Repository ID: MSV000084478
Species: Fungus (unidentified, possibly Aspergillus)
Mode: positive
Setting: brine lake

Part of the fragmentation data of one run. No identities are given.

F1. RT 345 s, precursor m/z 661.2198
281.0816 90
521.1242 203
522.1259 72
535.1395 999
536.1433 273
537.1455 56
593.1711 140
594.1732 52
611.1816 157
612.1851 68

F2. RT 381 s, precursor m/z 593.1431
281.0818 38
282.0845 32
521.1232 31
522.1271 106
536.1431 82
543.1051 161
544.1104 44
561.1166 129
562.1204 46
575.1325 880
576.1350 351
577.1369 49
578.1484 27
593.1431 999

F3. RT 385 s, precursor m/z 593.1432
281.0813 56
335.2582 76
521.1226 49
522.1280 153
536.1428 82
537.1422 57
543.1055 123
544.1066 70
561.1167 153
562.1201 85
575.1321 919
576.1353 384
577.1369 96
593.1428 999

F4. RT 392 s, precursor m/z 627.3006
281.0810 38
437.2035 36
483.2484 599
484.2531 113
498.2563 35
542.3226 999
543.3264 352
544.3287 46
593.1708 34
597.1146 52
623.0344 49

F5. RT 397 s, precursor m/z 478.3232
313.2746 52
415.2227 48
433.2335 426
434.2369 59
476.2762 22
478.3229 999

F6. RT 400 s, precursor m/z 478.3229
313.2744 72
339.2900 85
340.2933 17
353.2655 15
415.2217 63
433.2331 486
434.2364 86
435.2383 15
476.2760 27
478.3229 999

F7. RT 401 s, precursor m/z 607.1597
459.2493 13
518.3206 20
522.1252 11
524.2711 10
535.1385 43
536.1430 184
537.1459 36
538.1566 31
543.1061 25
575.1318 253
576.1357 102
577.1397 14
605.3887 24
607.1591 999

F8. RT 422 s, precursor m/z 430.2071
247.1799 31
301.1403 76
311.2950 999
312.2981 182
313.3001 31
343.2209 72
430.2078 300

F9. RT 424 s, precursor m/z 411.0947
264.0264 44
284.0471 37
295.9099 36
301.1461 49
328.1154 70
394.3267 36
411.0944 999

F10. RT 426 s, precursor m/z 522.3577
258.1101 42
281.0829 43
301.1405 58
313.2734 60
337.2750 178
339.2888 84
459.2482 505
460.2519 183
461.2541 61
504.3460 248
505.3497 94
518.3232 94
520.3405 140
522.3560 999

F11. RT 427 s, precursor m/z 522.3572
258.1110 41
281.0829 39
313.2746 96
337.2745 138
339.2914 65
459.2483 365
460.2516 160
461.2548 53
504.3452 233
505.3493 112
518.3214 50
519.3255 55
520.3417 115
522.3561 999

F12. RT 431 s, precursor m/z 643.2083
593.1719 999
594.1751 349
595.1771 53
611.1821 176
612.1839 54
625.1970 124
626.2015 48

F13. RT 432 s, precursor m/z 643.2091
593.1721 999
594.1747 377
595.1767 84
611.1828 155
612.1851 82
625.1981 108
626.2000 54

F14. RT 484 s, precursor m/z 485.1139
281.0514 13
282.0523 14
283.0491 13
283.1760 12
299.0606 8
300.0633 10
356.0703 5
357.0679 6
399.1788 25
482.3143 21
482.8162 11
483.3144 7
485.1133 999

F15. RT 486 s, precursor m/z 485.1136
263.0468 7
281.0521 10
282.0514 12
283.0495 9
283.1775 16
284.0466 7
299.0673 8
341.3038 9
357.0677 15
399.1794 31
482.3161 18
482.3739 8
482.4743 7
485.1134 999

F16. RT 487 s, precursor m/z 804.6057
257.2493 131
258.2502 71
265.1642 75
301.2741 480
302.2782 92
309.1931 128
337.0862 83
353.2158 77
443.2050 154
671.4939 122
711.5260 98
787.5797 201
788.5800 98
804.6047 999

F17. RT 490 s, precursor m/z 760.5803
257.2489 207
265.1646 151
301.2744 523
302.2789 132
309.1930 108
353.2192 77
443.2053 79
487.2309 123
546.3551 75
627.4704 58
667.4994 134
743.5549 118
757.5012 61
760.5801 999

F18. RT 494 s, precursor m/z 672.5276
257.2474 440
258.2511 128
265.1652 210
301.2746 999
302.2776 259
309.1913 114
337.0824 138
353.2152 128
443.2057 90
531.2607 85
539.4142 107
579.4479 238
655.4976 319
672.5262 685

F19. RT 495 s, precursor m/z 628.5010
257.2469 479
258.2527 93
301.2742 999
302.2778 322
309.1920 146
367.2351 161
429.3178 150
535.4226 127
536.4257 131
546.3507 156
547.3549 85
611.4742 229
612.4802 83
628.5006 270

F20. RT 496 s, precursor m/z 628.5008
257.2475 624
258.2517 134
265.1668 84
281.1959 104
301.2755 999
302.2780 248
309.1924 128
367.2341 175
535.4180 202
536.4233 93
546.3524 246
611.4714 182
612.4749 170
628.5008 310

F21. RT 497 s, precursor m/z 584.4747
257.2487 999
258.2508 278
265.1668 315
301.2740 988
302.2780 356
323.2068 226
345.2986 224
363.3094 113
451.3627 115
491.3939 235
567.4497 270
568.4533 141
582.3378 135
584.4758 323

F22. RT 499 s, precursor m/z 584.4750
257.2483 949
258.2515 183
265.1642 342
301.2739 999
302.2790 482
323.2068 225
337.0853 143
345.2985 221
363.3110 143
385.2950 165
491.3985 195
567.4479 310
568.4483 229
584.4738 261

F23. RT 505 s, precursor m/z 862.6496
257.2476 155
265.1634 40
301.2740 305
302.2788 48
309.1909 58
345.3009 50
353.2171 64
565.4287 35
671.4930 96
711.5246 95
712.5272 49
845.6213 87
846.6215 43
862.6472 999

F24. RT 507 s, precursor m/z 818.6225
257.2490 154
265.1643 75
301.2740 459
302.2777 81
309.1910 136
345.3006 60
389.3262 60
521.4084 50
609.4561 52
667.4988 131
668.5037 58
801.5934 135
802.5957 62
818.6218 999

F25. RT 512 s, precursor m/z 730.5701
257.2480 529
258.2523 102
265.1642 225
301.2741 999
302.2786 185
309.1918 136
345.3007 98
411.2585 132
433.3515 94
539.4155 135
579.4478 221
580.4486 101
713.5437 161
730.5678 700

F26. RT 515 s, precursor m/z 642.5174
257.2484 665
258.2521 159
265.1649 191
301.2745 999
302.2784 272
323.2065 220
337.0873 184
345.3002 134
451.3629 85
491.3960 289
492.3997 145
625.4902 179
626.4934 85
642.5161 250

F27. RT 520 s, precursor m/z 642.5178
257.2473 752
258.2538 173
265.1654 277
301.2748 999
302.2782 323
323.2057 300
337.0854 93
345.3008 106
433.3543 94
451.3632 113
491.3950 283
492.3964 113
625.4910 154
642.5139 260

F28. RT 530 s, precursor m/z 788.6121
257.2477 412
265.1660 125
301.2741 999
302.2778 155
309.1919 154
345.3013 88
353.2173 72
521.4060 107
539.4143 112
579.4467 178
580.4533 127
771.5837 104
772.5859 92
788.6110 839

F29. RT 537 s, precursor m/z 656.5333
257.2477 183
258.2511 50
279.1810 113
301.2743 999
302.2775 229
389.3277 37
407.3378 50
447.3687 159
448.3729 51
639.5032 69
640.5090 36
656.5314 128

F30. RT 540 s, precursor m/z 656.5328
257.2482 140
258.2521 59
279.1814 122
301.2745 999
302.2781 209
319.2853 40
389.3271 60
405.3192 38
447.3692 158
448.3700 55
639.5061 40
656.5312 130
